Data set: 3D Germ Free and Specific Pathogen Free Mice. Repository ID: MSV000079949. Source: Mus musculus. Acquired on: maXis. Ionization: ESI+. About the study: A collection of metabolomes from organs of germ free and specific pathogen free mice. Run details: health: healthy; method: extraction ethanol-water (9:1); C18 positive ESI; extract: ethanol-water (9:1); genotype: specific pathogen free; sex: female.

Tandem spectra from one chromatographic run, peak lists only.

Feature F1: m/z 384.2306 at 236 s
<pre>
135.0036|10%
137.0694|11%
156.1382|43%
178.1194|23%
183.1487|56%
201.1240|11%
205.1308|100%
227.0146|10%
258.9886|14%
299.1398|10%
</pre>

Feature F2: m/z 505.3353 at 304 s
<pre>
117.0921|10%
151.0739|11%
173.1384|12%
195.0621|9%
219.0330|11%
239.1106|10%
249.0637|10%
313.9276|10%
458.9248|10%
505.3353|100%
</pre>

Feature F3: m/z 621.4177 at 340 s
<pre>
130.0724|11%
139.0831|12%
209.1155|10%
313.0298|11%
336.9496|10%
388.1355|11%
540.0049|23%
567.1104|10%
587.4655|10%
621.4203|100%
</pre>

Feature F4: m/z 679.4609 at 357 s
<pre>
129.0993|12%
145.1038|12%
171.1169|14%
184.0823|12%
267.1067|11%
299.0956|12%
330.1785|12%
439.1109|13%
662.3932|12%
679.4565|100%
</pre>

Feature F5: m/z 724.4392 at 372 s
<pre>
95.0848|9%
279.0831|9%
334.8435|12%
437.1922|100%
438.1961|24%
438.2989|11%
439.2013|13%
597.3786|10%
620.9916|9%
681.0636|10%
</pre>

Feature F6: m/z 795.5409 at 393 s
<pre>
104.1109|14%
131.0831|14%
146.9847|13%
184.0734|24%
437.2132|14%
523.5573|13%
737.4650|15%
760.4708|16%
793.7059|15%
795.5464|100%
</pre>

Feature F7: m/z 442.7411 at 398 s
<pre>
104.1069|40%
109.0980|40%
167.0819|47%
184.0763|41%
240.0966|62%
304.1520|73%
347.7032|51%
367.1960|100%
368.1941|70%
385.2096|41%
</pre>

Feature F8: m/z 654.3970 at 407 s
<pre>
125.0124|9%
181.1380|7%
184.0734|100%
196.9736|8%
238.0201|8%
281.9997|7%
368.1597|7%
402.1902|10%
447.6705|8%
618.3815|10%
</pre>

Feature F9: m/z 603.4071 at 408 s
<pre>
125.0014|9%
182.9136|12%
184.0742|27%
203.0148|9%
325.2163|10%
335.2730|10%
339.2949|14%
397.2187|10%
446.9602|12%
603.4085|100%
</pre>

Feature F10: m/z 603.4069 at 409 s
<pre>
104.1050|12%
145.0585|13%
184.0737|41%
215.1638|12%
282.2172|12%
340.2959|20%
382.1515|11%
459.2654|12%
566.2780|13%
603.4073|100%
</pre>

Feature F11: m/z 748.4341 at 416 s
<pre>
184.0727|100%
359.2173|12%
373.4000|12%
462.2902|12%
481.1781|15%
620.2689|13%
712.4217|17%
713.4088|18%
732.3380|12%
748.4276|24%
</pre>

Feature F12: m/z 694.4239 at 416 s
<pre>
77.0794|9%
184.0731|100%
185.0749|20%
254.0986|10%
343.1885|9%
371.1588|13%
376.2440|11%
459.1669|9%
473.3137|12%
658.3991|14%
</pre>

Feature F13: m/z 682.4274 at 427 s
<pre>
104.1029|8%
140.0648|8%
184.0741|100%
185.0761|14%
229.0292|9%
313.2753|9%
327.2415|7%
445.0671|9%
632.3942|17%
633.4005|14%
</pre>

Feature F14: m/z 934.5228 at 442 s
<pre>
184.0734|100%
340.2924|18%
420.2928|17%
453.6753|18%
547.3553|25%
566.3619|17%
660.4092|16%
718.4364|22%
932.4979|28%
934.5195|19%
</pre>

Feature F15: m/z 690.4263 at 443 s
<pre>
97.0996|10%
184.0742|100%
185.0732|17%
264.2682|11%
349.2281|16%
377.2739|12%
395.3150|14%
592.2470|12%
602.1980|10%
690.4273|11%
</pre>

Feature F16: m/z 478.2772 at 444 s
<pre>
163.0190|13%
166.0635|13%
167.9980|19%
184.0808|18%
220.9994|14%
223.1114|24%
316.9600|13%
341.3051|100%
377.1779|14%
478.2729|75%
</pre>

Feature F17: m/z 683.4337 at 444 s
<pre>
139.1113|17%
184.0739|100%
217.1920|16%
324.2851|17%
335.1858|16%
369.1906|16%
464.3399|16%
477.3575|14%
524.3679|19%
683.4301|82%
</pre>

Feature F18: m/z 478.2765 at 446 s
<pre>
95.0839|10%
97.1036|11%
98.9843|12%
101.0748|11%
236.9206|15%
279.1497|12%
310.3091|31%
327.1407|12%
341.3056|100%
478.2772|64%
</pre>

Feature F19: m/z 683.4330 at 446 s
<pre>
86.0986|20%
125.0036|18%
184.0724|100%
242.2775|16%
284.1906|16%
381.1918|14%
397.2306|20%
404.8498|15%
441.2922|15%
683.4359|74%
</pre>

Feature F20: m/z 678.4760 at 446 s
<pre>
89.0639|8%
121.0657|7%
175.0926|7%
184.0740|100%
185.0773|15%
205.1560|7%
274.9542|7%
380.2422|14%
397.2313|7%
676.4125|20%
</pre>

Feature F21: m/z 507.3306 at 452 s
<pre>
127.0746|9%
193.0929|11%
215.0820|10%
283.0291|9%
311.0178|9%
367.3215|12%
381.1921|16%
472.4710|9%
492.8074|10%
507.3277|100%
</pre>

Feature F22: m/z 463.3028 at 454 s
<pre>
79.0624|17%
121.0592|15%
183.8343|15%
184.0728|16%
188.0601|13%
337.1762|21%
345.2354|14%
353.2072|14%
358.2122|14%
463.3009|100%
</pre>

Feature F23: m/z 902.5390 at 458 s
<pre>
161.0956|11%
184.0718|100%
313.2758|10%
339.2996|11%
386.8126|9%
455.7484|10%
679.6067|10%
869.5176|9%
898.4923|10%
900.5179|16%
</pre>

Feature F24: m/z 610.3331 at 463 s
<pre>
109.1043|9%
146.9752|10%
155.0132|13%
184.0706|100%
306.1744|10%
309.1346|16%
309.1835|10%
425.3202|33%
426.3193|17%
608.3922|13%
</pre>

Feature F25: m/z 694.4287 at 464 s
<pre>
97.0685|8%
125.0001|6%
184.0732|100%
242.2912|7%
360.1302|6%
380.2886|6%
392.2116|8%
422.2890|6%
439.3428|16%
694.4230|18%
</pre>

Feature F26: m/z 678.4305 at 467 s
<pre>
184.0732|100%
260.8638|8%
265.1481|8%
292.0488|8%
350.3027|8%
377.2672|8%
378.2118|9%
379.2137|13%
618.2950|8%
678.4350|21%
</pre>

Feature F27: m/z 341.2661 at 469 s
<pre>
81.0741|12%
85.8738|13%
106.0888|12%
109.1007|11%
165.1426|13%
177.0945|11%
181.0955|13%
240.2460|11%
296.2971|12%
341.2632|100%
</pre>

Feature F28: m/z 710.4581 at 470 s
<pre>
184.0737|100%
185.0734|21%
193.0681|15%
347.2959|18%
439.3613|16%
449.3567|34%
569.3635|27%
570.3673|16%
651.3671|21%
707.4881|37%
</pre>

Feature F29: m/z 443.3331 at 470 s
<pre>
125.0014|10%
163.0190|10%
165.0886|24%
184.0766|14%
192.0778|13%
194.1212|17%
211.1471|11%
262.2914|11%
297.2115|11%
443.3329|100%
</pre>

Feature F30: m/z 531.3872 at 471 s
<pre>
79.0626|9%
89.0059|7%
123.0844|9%
143.0151|17%
176.1095|8%
240.1448|8%
317.2155|8%
365.1829|12%
496.0350|10%
531.3873|100%
</pre>

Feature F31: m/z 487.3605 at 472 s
<pre>
139.0833|10%
154.1187|11%
184.0690|11%
185.0736|11%
221.0830|9%
239.9597|9%
270.1338|9%
377.2516|11%
414.0614|11%
487.3610|100%
</pre>

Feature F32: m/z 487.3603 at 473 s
<pre>
106.9679|9%
163.0748|8%
166.0660|8%
177.0839|9%
184.0731|14%
185.1410|7%
229.1254|10%
234.1627|8%
427.2457|12%
487.3618|100%
</pre>

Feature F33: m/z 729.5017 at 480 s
<pre>
184.0729|27%
289.1822|6%
316.2211|8%
376.2461|100%
377.2466|27%
378.2383|9%
378.2965|7%
467.3347|6%
469.3445|8%
664.3600|6%
</pre>

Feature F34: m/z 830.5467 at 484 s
<pre>
161.0984|10%
184.0729|100%
185.0796|10%
339.2913|8%
515.2587|8%
537.3988|7%
672.4030|7%
811.4998|7%
812.5419|8%
830.5518|23%
</pre>

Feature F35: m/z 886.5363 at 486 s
<pre>
184.0729|100%
313.2834|9%
533.2502|10%
537.3889|13%
537.4357|13%
538.3942|10%
551.3589|9%
637.4524|10%
871.5698|10%
886.5485|11%
</pre>

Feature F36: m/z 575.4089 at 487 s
<pre>
121.0680|16%
133.0799|15%
156.0023|14%
219.1710|17%
293.1847|16%
309.1486|14%
325.2166|15%
375.7779|16%
528.2488|18%
575.4157|100%
</pre>

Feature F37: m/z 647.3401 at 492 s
<pre>
104.1049|10%
166.1019|11%
184.0739|100%
199.1110|12%
222.1533|12%
232.8231|11%
326.2675|12%
362.0750|11%
376.2441|16%
647.3407|29%
</pre>

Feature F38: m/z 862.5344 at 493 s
<pre>
135.0799|9%
184.0730|100%
185.0718|17%
207.9956|10%
340.1493|9%
341.3034|12%
368.3768|9%
478.3218|11%
537.3913|24%
862.5447|18%
</pre>

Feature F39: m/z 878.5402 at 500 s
<pre>
184.0731|100%
185.0733|18%
193.1536|10%
265.1028|10%
361.2768|16%
361.3303|13%
441.7225|11%
537.3937|25%
699.4733|10%
819.4675|12%
</pre>

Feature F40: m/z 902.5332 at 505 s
<pre>
87.0401|12%
184.0732|100%
185.0792|24%
247.2410|13%
537.3943|14%
539.4093|19%
581.3722|13%
646.4158|14%
655.7902|12%
900.6396|12%
</pre>

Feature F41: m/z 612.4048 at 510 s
<pre>
157.1017|14%
249.1546|13%
256.1626|14%
288.1724|12%
303.2113|12%
341.3060|13%
369.2672|12%
477.0885|14%
486.2895|14%
612.3978|100%
</pre>

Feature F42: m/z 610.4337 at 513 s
<pre>
117.0939|50%
140.0763|38%
157.1013|85%
175.1329|45%
186.1234|100%
244.1620|37%
389.2611|40%
447.2854|51%
448.2928|45%
603.3983|50%
</pre>

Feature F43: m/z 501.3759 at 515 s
<pre>
124.1163|4%
149.0939|5%
167.0667|5%
193.0571|5%
194.1053|5%
195.1036|5%
223.0670|4%
377.7845|6%
403.9628|5%
501.3764|100%
</pre>

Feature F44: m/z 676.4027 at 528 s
<pre>
153.0887|14%
181.1060|12%
244.1623|13%
288.1603|15%
307.1721|16%
327.1873|16%
381.2426|13%
616.3854|54%
617.3956|15%
676.4019|100%
</pre>

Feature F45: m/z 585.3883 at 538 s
<pre>
205.1707|16%
281.1443|13%
313.2651|12%
317.1817|22%
413.2415|14%
421.2541|100%
422.2648|31%
525.3710|12%
528.3292|14%
585.3820|39%
</pre>

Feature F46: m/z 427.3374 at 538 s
<pre>
161.1309|10%
177.1659|11%
184.0750|15%
184.1037|10%
199.1360|11%
218.2153|10%
315.7328|10%
324.3336|13%
334.3961|10%
427.3405|100%
</pre>

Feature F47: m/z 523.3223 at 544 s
<pre>
121.1094|10%
150.0857|16%
190.1250|15%
203.1790|11%
264.1238|15%
277.1206|10%
411.1973|19%
521.3152|25%
521.4265|11%
523.3220|100%
</pre>

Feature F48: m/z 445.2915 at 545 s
<pre>
121.1052|12%
135.0849|9%
185.0520|9%
277.1067|11%
333.1680|20%
388.2297|10%
389.2294|19%
390.2346|16%
443.3493|11%
445.2917|100%
</pre>

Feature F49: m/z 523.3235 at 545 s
<pre>
138.1004|10%
184.0312|10%
190.1252|8%
192.1390|14%
218.1159|12%
264.1229|19%
411.1925|13%
441.3584|9%
521.3085|13%
523.3261|100%
</pre>

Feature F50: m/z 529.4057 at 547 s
<pre>
143.0194|25%
183.0659|12%
195.0622|11%
204.9259|10%
211.0320|10%
211.0666|19%
335.2484|11%
393.1732|12%
403.1408|11%
529.4084|100%
</pre>

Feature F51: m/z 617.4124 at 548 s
<pre>
239.0828|13%
253.1522|14%
305.1736|18%
388.8291|17%
403.1241|16%
417.2760|22%
464.2866|15%
505.2872|16%
558.4053|17%
617.4103|100%
</pre>

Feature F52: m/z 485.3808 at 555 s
<pre>
109.1002|8%
151.0787|7%
181.0821|7%
227.1499|10%
305.1701|8%
343.2329|9%
386.3557|7%
401.2544|8%
482.7931|8%
485.3792|100%
</pre>

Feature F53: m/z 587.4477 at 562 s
<pre>
93.0661|13%
140.0764|15%
205.0903|14%
238.1121|13%
314.1769|14%
320.1811|17%
320.9784|13%
519.3176|14%
545.3619|14%
587.4544|100%
</pre>

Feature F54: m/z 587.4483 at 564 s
<pre>
87.0438|13%
123.0819|14%
184.0715|14%
195.1007|14%
225.1142|13%
265.1774|14%
295.2441|14%
460.2624|14%
585.3282|14%
587.4491|100%
</pre>

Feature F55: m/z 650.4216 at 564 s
<pre>
284.1534|19%
334.1640|19%
456.2974|17%
457.3033|28%
478.2816|19%
568.4203|78%
569.4282|20%
590.4048|40%
591.4064|25%
650.4235|100%
</pre>

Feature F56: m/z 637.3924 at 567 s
<pre>
193.0842|20%
209.0828|26%
211.0968|100%
251.0882|45%
271.1176|21%
306.1718|24%
573.3715|19%
634.4133|21%
635.3724|63%
637.3975|36%
</pre>

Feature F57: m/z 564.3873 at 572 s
<pre>
240.1205|21%
258.1345|51%
370.2585|39%
371.2624|21%
392.2381|46%
482.3852|94%
504.3665|69%
505.3712|25%
562.3220|31%
564.3874|100%
</pre>

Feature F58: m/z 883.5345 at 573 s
<pre>
184.0730|25%
185.0725|10%
252.1634|8%
283.0240|14%
284.0168|8%
472.2482|9%
626.5283|7%
628.5351|7%
880.5577|7%
883.5313|100%
</pre>

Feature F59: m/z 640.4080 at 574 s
<pre>
87.0437|19%
144.0784|16%
203.1246|29%
211.1011|25%
237.1112|17%
315.2889|16%
339.1350|17%
637.3920|100%
638.3972|45%
640.4054|70%
</pre>

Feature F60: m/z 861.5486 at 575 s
<pre>
184.0719|100%
185.0756|19%
415.1750|73%
416.1791|26%
471.2377|44%
472.2369|33%
506.3461|19%
527.2983|54%
563.2403|19%
581.2419|33%
</pre>

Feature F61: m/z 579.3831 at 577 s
<pre>
162.9070|13%
169.0221|14%
169.0825|13%
209.0749|14%
371.1672|25%
465.2377|46%
466.2427|25%
467.2586|49%
577.3655|100%
579.3854|92%
</pre>

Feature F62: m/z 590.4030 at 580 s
<pre>
131.0765|13%
147.0717|11%
166.0457|11%
260.1358|11%
283.2634|11%
291.2141|11%
366.1586|19%
478.2785|33%
587.4173|11%
590.3980|100%
</pre>

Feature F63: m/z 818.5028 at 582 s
<pre>
184.0731|100%
381.2073|7%
650.4319|8%
677.5555|8%
758.4840|16%
760.4798|7%
815.5466|10%
816.4741|11%
816.7325|9%
818.5002|52%
</pre>

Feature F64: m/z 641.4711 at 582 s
<pre>
234.1466|54%
244.1282|15%
262.1416|32%
263.1463|16%
278.1405|25%
280.1542|100%
281.1529|18%
283.1168|17%
477.3125|21%
478.3219|16%
</pre>

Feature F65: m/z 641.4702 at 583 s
<pre>
207.1376|19%
234.1492|43%
262.1418|29%
278.1359|22%
280.1552|100%
281.1573|29%
477.3175|46%
478.3210|22%
586.4166|13%
639.4339|13%
</pre>

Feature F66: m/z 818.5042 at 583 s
<pre>
184.0733|100%
185.0756|10%
197.1248|9%
736.5308|12%
758.4673|12%
758.5046|10%
800.5626|9%
815.5610|11%
816.5507|10%
818.5079|48%
</pre>

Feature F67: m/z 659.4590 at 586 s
<pre>
203.1196|17%
353.2087|22%
487.3174|22%
551.3348|22%
577.4624|27%
599.4391|100%
600.4451|27%
656.3708|24%
657.3840|22%
659.4547|50%
</pre>

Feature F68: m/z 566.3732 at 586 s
<pre>
153.0899|100%
181.0860|96%
197.0809|40%
199.0950|95%
445.3194|37%
453.2428|41%
505.3493|98%
563.3582|72%
564.3594|55%
566.3743|79%
</pre>

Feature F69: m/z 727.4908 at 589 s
<pre>
184.0748|44%
306.1745|28%
324.1802|29%
361.2112|60%
367.1944|42%
388.2460|63%
560.3901|80%
685.4381|52%
686.4482|56%
727.4904|100%
</pre>

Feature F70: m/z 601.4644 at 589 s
<pre>
81.0850|11%
135.1219|11%
144.9868|10%
197.0104|13%
218.1190|10%
251.1355|11%
313.1815|10%
331.2710|12%
480.4773|11%
601.4657|100%
</pre>

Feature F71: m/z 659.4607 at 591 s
<pre>
269.1519|7%
333.1415|7%
334.1264|9%
353.2049|7%
487.3167|8%
547.3340|8%
577.4545|12%
599.4436|14%
600.4454|7%
659.4623|100%
</pre>

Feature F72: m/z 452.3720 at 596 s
<pre>
136.1115|17%
171.0106|11%
189.0135|27%
240.2426|6%
301.1402|66%
301.1737|12%
319.8683|6%
413.2651|100%
413.3299|8%
414.2683|13%
</pre>

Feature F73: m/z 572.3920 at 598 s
<pre>
220.1356|19%
248.1251|16%
266.1405|34%
400.2462|30%
401.2530|18%
460.2654|21%
461.2668|17%
569.4292|28%
570.4269|16%
572.3907|100%
</pre>

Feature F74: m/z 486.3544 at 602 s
<pre>
109.1104|14%
113.0955|12%
127.0386|14%
135.0777|13%
137.0975|13%
237.1255|13%
264.1164|15%
322.1869|13%
374.2288|32%
486.3549|100%
</pre>

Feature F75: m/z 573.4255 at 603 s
<pre>
107.0916|14%
177.0882|13%
178.0883|12%
193.1177|14%
241.0686|15%
247.1067|25%
377.2453|18%
461.2975|24%
462.2971|14%
573.4236|100%
</pre>

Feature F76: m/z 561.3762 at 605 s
<pre>
210.0481|17%
237.1125|24%
289.1688|19%
389.2214|22%
449.2551|30%
515.3265|30%
545.4653|17%
559.3838|36%
559.4214|40%
561.3780|100%
</pre>

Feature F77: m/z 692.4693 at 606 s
<pre>
284.1464|12%
294.2097|8%
396.2720|11%
498.3423|8%
610.4697|10%
632.4459|43%
633.4561|13%
689.5176|34%
690.5226|10%
692.4700|100%
</pre>

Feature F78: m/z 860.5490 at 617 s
<pre>
184.0765|9%
378.1911|11%
415.1785|13%
416.1809|9%
471.2303|8%
527.2972|12%
693.4612|10%
800.5320|15%
858.5317|9%
860.5478|100%
</pre>

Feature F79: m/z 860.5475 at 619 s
<pre>
184.0713|35%
324.1559|14%
330.1712|14%
378.1935|35%
607.2772|16%
688.4574|22%
779.3397|15%
800.5117|21%
858.5422|16%
860.5481|100%
</pre>

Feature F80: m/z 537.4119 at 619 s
<pre>
123.1237|10%
187.0418|11%
255.1524|11%
255.2055|12%
282.2785|32%
321.1637|10%
371.1672|15%
453.7771|11%
535.3326|11%
537.4124|100%
</pre>

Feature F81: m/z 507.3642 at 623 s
<pre>
147.0521|15%
153.1648|13%
163.0213|13%
191.1749|14%
224.0206|14%
325.1730|13%
395.1451|15%
425.3022|13%
505.3389|26%
507.3634|100%
</pre>

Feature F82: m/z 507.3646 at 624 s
<pre>
82.9425|12%
162.1367|12%
184.8866|18%
293.1944|16%
395.2420|13%
396.2590|12%
397.2380|12%
504.8200|13%
505.3452|12%
507.3620|100%
</pre>

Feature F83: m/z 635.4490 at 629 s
<pre>
409.1799|18%
475.2870|14%
505.3124|13%
521.3115|21%
523.3148|42%
524.3224|18%
572.4425|14%
608.3939|14%
633.4391|92%
635.4451|100%
</pre>

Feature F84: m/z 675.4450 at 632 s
<pre>
87.0474|32%
115.0764|24%
175.1356|36%
293.1979|25%
294.2063|26%
449.0677|25%
672.4455|25%
673.5201|59%
673.5775|29%
675.4457|100%
</pre>

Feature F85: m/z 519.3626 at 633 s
<pre>
97.1035|16%
165.1643|13%
183.1394|14%
189.1650|18%
361.2659|13%
407.2383|18%
460.3900|13%
516.3569|14%
516.4037|13%
519.3629|100%
</pre>

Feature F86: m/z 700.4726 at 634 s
<pre>
257.0768|16%
302.1395|21%
313.2684|17%
337.0924|16%
519.3281|19%
590.3542|16%
640.4562|34%
676.4611|15%
698.4456|27%
700.4769|100%
</pre>

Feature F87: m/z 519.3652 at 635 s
<pre>
184.9681|11%
241.1620|10%
407.2387|24%
408.2361|12%
455.3035|10%
516.3589|26%
517.1736|11%
517.3336|15%
517.3959|15%
519.3648|100%
</pre>

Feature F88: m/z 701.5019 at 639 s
<pre>
227.0608|14%
228.9215|15%
270.1082|19%
291.9580|17%
698.4536|14%
698.9498|25%
699.4691|16%
699.5438|14%
699.9630|22%
701.5083|100%
</pre>

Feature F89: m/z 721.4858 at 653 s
<pre>
137.0928|13%
197.1159|13%
237.0733|12%
285.1049|15%
342.1727|13%
466.8100|14%
661.4516|20%
687.3604|14%
719.4749|27%
721.4890|100%
</pre>

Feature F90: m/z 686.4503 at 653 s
<pre>
85.1036|19%
87.0437|22%
157.1214|27%
186.1257|22%
203.1316|21%
287.1807|33%
296.8411|20%
351.2185|19%
683.4376|19%
686.4449|100%
</pre>

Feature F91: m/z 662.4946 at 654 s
<pre>
278.1484|19%
299.1165|15%
354.0746|11%
372.2581|17%
496.2866|19%
545.4419|12%
550.3776|43%
552.3553|19%
554.4575|12%
662.4933|100%
</pre>

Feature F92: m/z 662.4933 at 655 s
<pre>
181.9495|12%
352.9638|12%
438.2421|13%
439.2582|12%
550.3701|26%
550.4568|12%
551.3806|12%
552.3543|26%
660.4792|14%
662.4932|100%
</pre>

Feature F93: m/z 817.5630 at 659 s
<pre>
265.1004|26%
293.1773|29%
320.1895|24%
362.1631|34%
445.0053|27%
814.5336|81%
815.0474|65%
815.5386|28%
816.0350|53%
817.5720|100%
</pre>

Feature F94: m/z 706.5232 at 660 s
<pre>
202.0019|19%
239.0916|19%
251.0938|21%
436.2679|24%
482.2796|19%
594.4011|34%
595.4077|23%
702.5012|23%
703.5147|42%
706.5239|100%
</pre>

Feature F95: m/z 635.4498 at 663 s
<pre>
259.1686|4%
305.2155|4%
311.2145|4%
521.3034|8%
522.3157|7%
523.3224|8%
524.3273|6%
542.3826|4%
633.4326|28%
635.4489|100%
</pre>

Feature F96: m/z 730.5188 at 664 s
<pre>
157.1220|32%
177.1220|15%
196.1429|17%
206.1368|32%
233.1716|19%
341.2205|15%
353.1616|16%
686.4378|16%
728.5013|33%
730.5217|100%
</pre>

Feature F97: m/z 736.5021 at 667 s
<pre>
193.0802|24%
257.1031|36%
320.1421|22%
467.2395|21%
622.4089|26%
673.4658|21%
733.4800|55%
733.9838|24%
734.5125|68%
736.5037|100%
</pre>

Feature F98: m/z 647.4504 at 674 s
<pre>
190.1208|15%
211.0609|27%
229.0735|24%
286.1406|31%
304.1567|14%
322.1647|16%
535.3325|13%
587.4328|25%
588.4291|13%
647.4495|100%
</pre>

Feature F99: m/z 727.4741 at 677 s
<pre>
161.0858|32%
183.2043|33%
203.1248|34%
294.1335|51%
418.3724|32%
426.1375|33%
477.7923|36%
484.3759|36%
671.4705|39%
685.4401|100%
</pre>

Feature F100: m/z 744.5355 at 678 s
<pre>
206.8964|11%
215.1518|11%
218.9178|12%
229.1373|10%
244.1281|10%
309.1519|12%
324.1954|10%
579.1594|11%
742.5175|22%
744.5369|100%
</pre>

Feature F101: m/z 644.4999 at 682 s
<pre>
193.0530|19%
195.0658|18%
211.0578|26%
213.0736|100%
214.0750|22%
221.0016|16%
391.2795|30%
423.1988|17%
535.3204|22%
644.4932|27%
</pre>

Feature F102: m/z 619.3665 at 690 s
<pre>
80.9488|16%
223.9047|11%
254.2841|12%
304.0422|12%
574.4330|13%
576.9036|15%
597.3835|16%
617.4064|22%
617.4880|15%
619.3643|100%
</pre>

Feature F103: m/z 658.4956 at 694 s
<pre>
126.0719|9%
225.0736|12%
305.1818|9%
432.2478|12%
544.3598|10%
546.3730|16%
547.3707|10%
549.3357|10%
656.4814|61%
658.4933|100%
</pre>

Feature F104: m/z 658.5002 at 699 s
<pre>
225.0743|7%
434.2476|7%
434.3138|3%
489.3125|3%
544.3539|3%
546.3746|22%
547.3749|8%
601.4394|5%
656.4878|6%
658.5013|100%
</pre>

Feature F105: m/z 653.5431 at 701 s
<pre>
163.1097|23%
192.1385|19%
216.9209|16%
255.1991|10%
264.1235|100%
265.1246|12%
266.2723|10%
273.1047|10%
282.1359|17%
651.3859|10%
</pre>

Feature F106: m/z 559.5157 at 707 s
<pre>
87.0493|24%
132.0020|23%
158.9633|38%
226.9516|32%
357.0806|20%
456.0203|21%
491.1185|22%
557.4458|23%
557.4951|30%
559.5129|100%
</pre>

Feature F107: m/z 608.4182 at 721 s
<pre>
148.9819|11%
282.3143|27%
323.1398|10%
366.7949|12%
515.7444|12%
546.4295|10%
559.3955|9%
605.3883|13%
605.4553|15%
608.4158|100%
</pre>

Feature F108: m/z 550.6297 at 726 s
<pre>
118.0882|13%
135.0067|15%
148.9803|15%
214.9982|17%
293.2095|13%
323.2132|13%
341.7845|13%
357.1533|14%
548.6003|14%
550.6299|100%
</pre>

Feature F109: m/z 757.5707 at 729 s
<pre>
115.0769|19%
117.0922|30%
184.0735|61%
216.9231|15%
226.9482|17%
247.1197|15%
471.3192|15%
575.4265|15%
645.4525|15%
757.5679|100%
</pre>

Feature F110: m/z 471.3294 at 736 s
<pre>
80.9507|15%
90.9789|13%
210.9941|13%
241.0910|13%
279.0536|16%
287.1318|14%
373.1700|12%
385.0675|13%
469.3835|22%
471.3297|100%
</pre>

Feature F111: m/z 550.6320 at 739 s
<pre>
80.9474|10%
120.9940|9%
135.0021|10%
227.2016|10%
248.1460|11%
269.1390|14%
293.2300|12%
344.2366|10%
474.9908|10%
550.6285|100%
</pre>

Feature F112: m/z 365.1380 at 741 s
<pre>
163.0549|70%
174.0108|85%
183.1847|84%
191.0107|64%
231.1011|75%
262.1214|74%
267.2733|96%
307.1150|71%
324.3217|100%
325.3643|70%
</pre>

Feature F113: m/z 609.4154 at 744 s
<pre>
143.0168|20%
180.0730|17%
242.2940|17%
242.9876|18%
282.3142|43%
283.3226|41%
353.1600|18%
485.7169|19%
520.5795|20%
609.4160|100%
</pre>

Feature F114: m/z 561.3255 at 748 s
<pre>
158.9659|27%
373.1891|17%
381.9998|16%
418.9824|15%
421.2722|14%
515.3163|24%
559.3840|100%
559.4374|24%
559.5211|44%
561.3228|68%
</pre>

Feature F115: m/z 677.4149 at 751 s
<pre>
178.1443|15%
196.1330|17%
205.1398|18%
403.1497|14%
473.2208|17%
493.4009|16%
577.7280|14%
607.3845|18%
675.4592|17%
677.4078|100%
</pre>

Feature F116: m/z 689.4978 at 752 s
<pre>
90.9805|10%
188.1019|12%
204.1333|10%
297.1374|11%
300.3292|10%
315.2015|11%
577.3699|19%
578.4521|11%
686.4421|14%
689.4966|100%
</pre>

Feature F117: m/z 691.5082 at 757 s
<pre>
184.9760|11%
353.0575|11%
577.3693|19%
577.4759|13%
578.3844|13%
579.3898|28%
686.6726|11%
689.4926|100%
689.5496|18%
691.5104|62%
</pre>

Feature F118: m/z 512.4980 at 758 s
<pre>
140.0717|36%
143.0874|36%
211.0689|33%
216.9211|48%
227.1227|34%
253.0475|33%
283.1772|65%
335.1382|33%
510.2885|37%
512.5001|100%
</pre>
